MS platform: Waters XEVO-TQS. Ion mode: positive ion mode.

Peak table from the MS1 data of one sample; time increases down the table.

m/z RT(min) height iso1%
191.707 6.72 3.0e6 -
207.005 6.72 2.8e6 -
183.963 6.72 2.5e6 -
238.559 6.72 2.4e6 -
127.830 6.72 2.2e6 -
142.615 6.73 3.2e6 -
405.292 6.73 3.1e6 -
191.387 6.73 3.0e6 -
139.991 6.73 2.5e6 -
176.154 6.75 3.7e6 -
176.026 6.75 3.3e6 -
191.771 6.75 2.8e6 -
256.993 6.75 2.6e6 -
75.346 6.77 3.5e6 -
256.865 6.77 3.4e6 -
404.588 6.77 3.2e6 -
224.990 6.77 2.8e6 -
256.417 6.77 2.5e6 -
224.094 6.77 2.5e6 -
191.835 6.78 3.5e6 -
191.643 6.78 3.5e6 -
194.972 6.78 3.5e6 -
227.358 6.78 3.2e6 -
223.966 6.78 3.0e6 -
142.743 6.78 2.7e6 -
119.446 6.78 2.6e6 -
175.578 6.78 2.3e6 -
223.838 6.80 3.2e6 -
224.606 6.80 3.2e6 -
184.091 6.80 2.7e6 -
225.822 6.80 2.4e6 -
173.594 6.82 3.5e6 -
175.898 6.82 3.2e6 -
272.738 6.82 2.7e6 -
175.770 6.83 3.5e6 -
223.390 6.83 3.3e6 -
143.063 6.83 3.2e6 -
134.807 6.83 3.0e6 -
224.926 6.83 3.0e6 -
121.878 6.83 2.9e6 -
